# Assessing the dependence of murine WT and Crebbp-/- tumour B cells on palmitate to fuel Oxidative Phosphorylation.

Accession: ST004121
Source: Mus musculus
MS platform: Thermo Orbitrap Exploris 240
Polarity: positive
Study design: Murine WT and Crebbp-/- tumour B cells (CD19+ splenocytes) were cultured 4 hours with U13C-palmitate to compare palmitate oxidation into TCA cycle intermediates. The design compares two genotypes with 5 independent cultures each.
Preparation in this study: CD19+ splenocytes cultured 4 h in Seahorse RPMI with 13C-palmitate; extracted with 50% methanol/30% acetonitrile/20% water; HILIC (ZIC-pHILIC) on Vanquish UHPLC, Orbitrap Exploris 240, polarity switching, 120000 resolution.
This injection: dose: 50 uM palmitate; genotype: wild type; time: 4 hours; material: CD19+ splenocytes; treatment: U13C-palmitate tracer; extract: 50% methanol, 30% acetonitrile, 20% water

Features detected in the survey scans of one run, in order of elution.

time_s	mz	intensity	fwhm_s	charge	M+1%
914	128.973	1.5e5	13	-	-
914	378.880	1.3e5	12	-	-
914	686.832	1.2e5	12	-	-
914	488.844	1.2e5	9	-	-
914	550.838	1.2e5	12	-	-
914	128.944	9.5e4	11	-	-
914	128.965	9.1e4	11	-	-
914	442.875	8.8e4	8	-	-
914	271.188	8.6e4	8	-	-
914	209.942	7.9e4	13	-	-
914	605.793	7.9e4	13	-	-
914	175.133	6.6e4	38	-	-
915	128.950	6.6e5	4	-	-
915	854.296	1.7e5	12	-	-
915	531.832	1.5e5	14	-	-
915	711.757	7.8e4	9	-	-
915	96.064	5.8e4	152	-	-
915	168.948	7.3e5	4	-	-
915	292.908	7.9e4	7	-	-
916	178.123	8.5e4	80	-	-
916	781.805	5.3e4	6	-	-
917	128.957	3.9e5	11	-	-
918	250.178	5.6e4	12	-	-
918	375.189	4.8e4	8	-	-
920	128.957	2.3e5	5	-	-
920	142.948	6.1e4	15	-	-
921	316.189	6.1e4	13	-	-
923	144.927	8.9e5	5	-	-
923	95.061	7.7e5	32	-	-
923	212.088	8.9e4	6	-	-
923	819.790	6.4e4	7	-	-
923	830.781	5.6e4	5	-	-
924	808.799	9.5e4	4	-	-
924	777.799	8.7e4	4	-	-
924	861.781	7.8e4	6	-	-
924	766.808	7.5e4	5	-	-
924	746.799	7.1e4	4	-	-
924	892.782	6.9e4	6	-	-
924	735.808	6.7e4	7	-	-
924	850.790	6.6e4	5	-	-
924	693.817	5.7e4	6	-	-
924	724.817	5.2e4	6	-	-
924	704.808	4.8e4	8	-	-
924	788.790	4.6e4	6	-	-
924	96.957	4.5e4	20	-	-
925	608.803	1.0e5	6	-	-
925	838.768	9.2e4	5	-	-
925	774.795	6.0e4	4	-	-
925	794.805	5.3e4	5	-	-
925	858.778	4.9e4	4	-	-
925	827.777	4.7e4	4	-	-
926	542.858	1.9e5	7	-	-
926	502.839	1.7e5	7	-	-
926	440.839	1.6e5	7	-	-
926	648.822	1.5e5	7	-	-
926	732.804	1.4e5	6	-	-
926	816.787	1.4e5	6	-	-
926	480.857	1.2e5	7	-	-
926	524.821	1.1e5	7	-	-
926	754.786	1.0e5	6	-	-
926	568.785	1.0e5	6	-	-
926	692.786	9.8e4	7	-	-
926	502.813	9.3e4	8	-	-
926	714.768	7.7e4	6	-	-
926	743.795	6.7e4	4	-	-
926	630.785	6.7e4	7	-	-
926	785.786	5.9e4	5	-	-
927	290.884	8.3e5	8	-	-
927	356.856	4.4e5	7	-	-
927	334.874	3.1e5	9	-	-
927	396.849	2.6e5	7	-	-
927	462.820	2.1e5	6	-	-
927	418.857	1.7e5	7	-	-
927	586.821	1.3e5	6	-	-
927	564.839	1.3e5	7	-	-
927	670.804	1.3e5	6	-	-
927	396.875	9.6e4	7	-	-
927	268.902	9.2e4	8	-	-
927	546.803	6.8e4	6	-	-
927	770.760	6.8e4	6	-	-
927	710.822	6.8e4	7	-	-
927	186.918	6.4e4	9	-	-
927	252.048	6.0e4	7	-	-
927	626.840	6.0e4	7	-	-
927	835.764	5.1e4	4	-	-
927	709.789	4.4e4	9	-	-
928	184.920	7.8e5	10	-	-
928	212.098	2.8e5	12	-	-
928	664.796	1.1e5	7	-	-
928	312.892	1.0e5	8	-	-
928	832.761	9.2e4	5	-	-
928	686.778	8.6e4	7	-	-
928	292.882	8.5e4	7	-	-
928	748.778	8.1e4	7	-	-
928	224.912	7.7e4	9	-	-
928	540.795	7.3e4	5	-	-
928	624.777	6.7e4	5	-	-
928	518.787	6.1e4	5	-	-
928	708.760	6.0e4	4	-	-
928	730.744	5.2e4	6	-	-
928	584.759	4.7e4	6	-	-
928	726.795	4.7e4	7	-	-
928	759.768	4.6e4	4	-	-
928	90.091	1.0e6	9	1	4
928	372.830	3.3e5	7	-	-
928	412.823	1.7e5	7	-	-
928	558.831	1.6e5	7	-	-
928	212.088	1.4e5	22	-	-
928	478.794	1.3e5	7	-	-
928	580.813	1.2e5	7	-	-
928	434.831	1.0e5	7	-	-
928	496.831	1.0e5	7	-	-
928	518.813	9.3e4	7	-	-
928	456.812	9.2e4	6	-	-
928	764.752	8.5e4	5	-	-
928	602.795	8.0e4	6	-	-
928	848.734	8.0e4	4	-	-
928	786.734	5.4e4	4	-	-
928	72.081	4.9e4	21	-	-
928	374.828	4.4e4	6	-	-
928	746.719	4.3e4	6	-	-
929	306.858	5.7e5	8	-	-
929	350.848	2.5e5	8	-	-
929	146.926	1.5e5	11	-	-
929	494.768	1.2e5	7	-	-
929	680.770	1.0e5	7	-	-
929	702.752	8.7e4	5	-	-
929	308.856	8.6e4	7	-	-
929	618.769	7.7e4	6	-	-
929	864.708	6.0e4	5	-	-
929	802.708	5.1e4	5	-	-
929	640.751	4.6e4	6	-	-
929	600.733	4.3e4	5	-	-
929	658.788	4.1e4	7	-	-
930	574.805	1.4e5	21	-	-
930	596.787	1.3e5	7	-	-
930	428.797	1.2e5	7	-	-
930	168.069	1.2e5	37	-	-
930	450.804	1.0e5	8	-	-
930	328.866	1.0e5	9	-	-
930	412.849	8.9e4	8	-	-
930	472.786	8.9e4	7	-	-
930	780.726	8.0e4	6	-	-
930	534.787	7.2e4	7	-	-
930	512.805	7.0e4	8	-	-
930	656.725	5.3e4	5	-	-
930	390.802	5.2e4	7	-	-
930	556.769	5.1e4	7	-	-
931	200.894	7.7e5	6	-	-
931	366.822	2.2e5	20	-	-
931	388.804	1.9e5	21	-	-
931	696.744	1.0e5	8	-	-
931	510.742	9.4e4	7	-	-
931	324.830	8.4e4	19	-	-
931	718.726	7.4e4	7	-	-
931	634.743	6.2e4	11	-	-
931	880.682	5.1e4	4	-	-
931	715.721	4.2e4	6	-	-
932	322.832	4.1e5	19	-	-
932	590.779	1.7e5	15	-	-
932	612.761	1.3e5	18	-	-
932	202.892	1.1e5	20	-	-
932	428.822	9.9e4	19	-	-
932	444.771	8.1e4	19	-	-
932	796.700	7.3e4	7	-	-
932	488.760	7.1e4	17	-	-
932	144.982	6.0e4	31	-	-
932	734.700	5.7e4	17	-	-
932	284.876	5.2e4	23	-	-
932	714.716	4.4e4	13	-	-
933	252.049	2.0e5	8	-	-
933	115.123	1.2e5	12	-	-
933	712.718	1.2e5	15	-	-
933	80.954	1.0e5	13	-	-
933	528.779	9.6e4	15	-	-
933	812.674	8.6e4	13	-	-
933	750.673	7.3e4	13	-	-
933	526.716	7.2e4	14	-	-
933	630.733	5.9e4	13	-	-
933	550.761	5.8e4	16	-	-
933	834.656	5.0e4	13	-	-
933	542.690	4.4e4	11	-	-
933	814.672	4.3e4	11	-	-
934	282.840	9.2e5	16	-	-
934	96.928	4.4e5	10	-	-
934	284.838	2.2e5	16	-	-
934	404.778	1.4e5	16	-	-
934	340.804	8.7e4	13	-	-
934	650.717	6.7e4	15	-	-
934	608.751	6.1e4	12	-	-
934	276.832	5.9e4	10	-	-
934	690.736	5.3e4	14	-	-
934	368.820	4.8e4	17	-	-
934	588.717	4.6e4	12	-	-
934	406.776	4.6e4	13	-	-
934	208.133	4.1e4	56	-	-
935	216.868	6.0e5	13	-	-
935	300.812	2.0e5	13	-	-
935	606.753	1.6e5	12	-	-
935	218.866	1.6e5	12	-	-
935	354.780	1.5e5	11	-	-
935	444.796	1.4e5	14	-	-
935	728.692	1.2e5	11	1	36
935	277.095	1.1e5	20	-	-
935	504.734	7.8e4	11	-	-
935	384.794	7.6e4	11	-	-
935	288.007	6.4e4	13	-	-
935	666.691	6.3e4	13	-	-
935	828.648	6.0e4	9	-	-
935	260.858	5.4e4	13	-	-
935	706.710	5.2e4	11	-	-
935	446.794	4.4e4	16	-	-
935	462.768	4.3e4	11	-	-
935	498.726	4.3e4	9	-	-
935	138.919	4.2e4	12	-	-
936	194.118	9.6e5	5	-	-
936	298.814	6.5e5	12	-	-
936	251.054	3.0e5	42	-	-
936	338.806	3.0e5	13	-	-
936	232.842	1.5e5	10	-	-
936	398.770	1.3e5	11	-	-
936	360.814	1.1e5	12	-	-
936	344.840	1.1e5	14	-	-
936	622.727	9.6e4	9	-	-
936	544.753	8.8e4	12	-	-
936	422.177	7.6e4	37	-	-
936	766.648	6.6e4	11	-	-
936	660.683	6.5e4	9	-	-
936	582.709	6.2e4	10	-	-
936	682.665	5.7e4	9	-	-
936	316.786	5.7e4	10	-	-
936	736.678	5.3e4	9	1	72
936	356.778	5.1e4	9	-	-
936	592.777	5.1e4	14	-	-
936	266.152	4.9e4	19	-	-
936	844.621	4.1e4	8	-	-
937	382.796	2.8e5	13	-	-
937	243.981	2.4e5	16	-	-
937	314.788	1.6e5	9	-	-
937	644.709	1.4e5	11	1	21
937	460.770	1.0e5	11	-	-
937	466.778	1.0e5	16	-	-
937	482.752	9.6e4	12	-	-
937	744.666	7.6e4	9	1	37
937	460.745	6.7e4	13	-	-
937	560.727	5.8e4	8	-	-
937	779.669	5.6e4	6	-	-
937	376.788	5.4e4	9	-	-
937	400.768	5.1e4	9	-	-
937	520.709	4.3e4	9	-	-
937	484.750	4.3e4	8	-	-
938	628.735	1.5e5	13	-	-
938	420.752	8.4e4	12	-	-
938	332.162	7.4e4	22	-	-
938	566.735	6.8e4	11	-	-
938	234.840	4.7e4	9	-	-
938	624.725	4.7e4	8	-	-
939	421.174	3.4e5	39	-	-
939	252.049	2.2e5	8	-	-
939	232.040	9.5e4	35	-	-
940	198.923	1.2e5	17	-	-
940	84.081	4.2e4	215	-	-
941	238.891	4.8e4	22	-	-
942	194.085	5.0e5	24	-	-
942	674.762	4.9e4	9	-	-
942	351.132	4.8e4	37	-	-
944	214.091	1.0e6	27	-	-
944	194.118	1.0e6	8	-	-
944	104.071	9.3e5	25	-	-
945	680.770	5.5e4	9	-	-
945	196.878	5.2e4	24	-	-
945	580.813	4.9e4	12	-	-
945	478.794	4.8e4	12	-	-
945	144.927	7.6e5	10	-	-
945	252.049	1.8e5	28	-	-
945	212.089	1.8e5	14	-	-
945	412.823	7.7e4	10	-	-
945	434.830	6.5e4	10	-	-
946	372.830	1.5e5	14	-	-
946	268.902	4.9e4	16	-	-
946	456.812	4.8e4	10	-	-
946	518.813	4.8e4	10	-	-
946	218.860	4.7e4	17	-	-
946	406.805	4.1e4	18	-	-
947	250.892	5.0e5	18	-	-
947	356.856	1.1e5	13	-	-
947	558.831	7.6e4	14	-	-
947	228.007	6.5e4	42	-	-
947	496.831	4.7e4	14	-	-
947	396.849	4.6e4	13	-	-
947	312.892	4.6e4	15	-	-
948	194.085	6.3e5	7	-	-
948	290.884	3.1e5	13	-	-
948	334.874	1.2e5	17	-	-
948	258.852	6.0e4	19	-	-
948	418.856	5.4e4	9	-	-
948	542.857	5.1e4	10	-	-
948	252.890	5.0e4	13	-	-
948	156.945	4.6e4	23	-	-
949	234.918	2.7e5	25	-	-
949	274.910	1.2e5	21	-	-
949	308.882	4.3e4	22	-	-
950	94.065	2.3e5	6	-	-
950	212.089	1.9e5	15	-	-
950	168.946	1.8e5	33	-	-
950	300.841	6.0e4	19	-	-
950	272.033	5.1e4	42	-	-
951	128.954	5.5e5	10	-	-
951	202.886	7.0e4	24	-	-
951	234.870	6.1e4	22	-	-
951	196.938	4.8e4	22	-	-
951	500.870	4.7e4	22	-	-
951	324.860	4.5e4	27	-	-
951	340.882	4.2e4	24	-	-
952	377.997	4.9e4	23	-	-
952	318.900	4.1e4	16	-	-
952	282.871	4.1e4	17	-	-
953	284.867	9.9e4	24	-	-
953	242.878	8.0e4	19	-	-
953	242.911	6.1e4	17	-	-
954	202.918	7.7e4	22	-	-
954	222.917	5.3e4	25	-	-
954	234.923	4.5e4	24	-	-
954	212.137	4.2e4	21	-	-
955	312.026	7.0e4	22	-	-
956	102.055	2.5e5	277	-	-
956	218.895	1.4e5	27	-	-
956	178.903	9.3e4	25	-	-
957	180.904	1.3e5	24	-	-
957	484.896	4.5e4	29	-	-
958	228.196	2.2e5	146	-	-
959	186.912	8.3e4	47	-	-
959	180.964	5.9e4	40	-	-
959	226.904	4.9e4	45	-	-
960	209.069	7.0e4	37	-	-
961	461.139	2.0e5	29	-	-
961	100.078	5.7e4	14	-	-
961	212.107	4.5e4	22	-	-
963	212.088	2.6e5	26	-	-
963	215.094	1.2e5	31	-	-
963	362.023	5.8e4	47	-	-
963	327.008	5.7e4	113	-	-
963	292.908	4.3e4	34	-	-
964	212.110	4.2e4	17	-	-
965	198.124	7.7e4	213	-	-
965	140.972	4.9e4	62	-	-
968	194.085	8.3e5	20	-	-
969	118.086	6.5e5	96	-	-
970	296.052	1.0e5	54	-	-
970	226.937	5.7e4	65	-	-
970	329.005	5.5e4	115	-	-
973	268.893	9.7e4	59	-	-
976	212.099	5.6e5	8	-	-
976	362.898	5.9e4	70	-	-
979	194.085	9.3e5	11	-	-
979	212.089	2.8e5	28	-	-
979	229.199	4.4e4	95	-	-
979	136.950	4.2e4	75	-	-
980	406.203	6.5e4	90	-	-
981	202.922	2.0e5	90	-	-
982	123.040	1.8e5	41	-	-
983	100.077	1.3e5	7	-	-
983	407.187	4.2e4	6	-	-
984	142.948	9.1e4	92	-	-
984	126.055	9.0e4	260	-	-
985	92.071	5.9e4	120	-	-
985	212.052	4.2e4	48	-	-
986	212.089	3.4e5	42	-	-
986	164.930	1.3e5	78	-	-
987	194.085	9.3e5	8	-	-
987	186.944	9.8e4	85	-	-
987	212.138	6.2e4	32	-	-
991	194.118	1.0e6	11	-	-
991	339.621	1.2e5	80	-	-
991	445.667	5.3e4	33	-	-
991	550.709	4.1e4	21	-	-
992	407.193	8.2e4	69	-	-
993	354.036	6.7e4	94	-	-
993	198.906	5.1e4	60	-	-
994	97.991	2.7e5	58	-	-
994	263.146	1.0e5	142	-	-
996	296.926	1.3e5	157	-	-
997	162.929	1.7e5	180	-	-
997	212.111	4.6e4	33	-	-
998	194.085	1.0e6	13	-	-
999	158.081	4.1e4	178	-	-
1000	511.733	2.0e5	67	1	16
1000	218.949	9.5e4	110	-	-
1001	137.984	6.0e4	201	-	-
1002	175.133	5.3e4	36	-	-
1002	151.097	4.1e4	36	-	-
1004	249.206	4.2e4	56	-	-
1006	102.055	2.6e5	43	-	-
1006	502.728	1.2e5	83	-	-
1006	220.926	4.3e4	73	-	-
1007	212.051	4.8e4	6	-	-
1008	112.087	1.0e6	10	-	-
1008	118.086	6.1e5	6	-	-
1008	123.040	2.3e5	35	-	-
1010	212.082	7.6e4	5	-	-
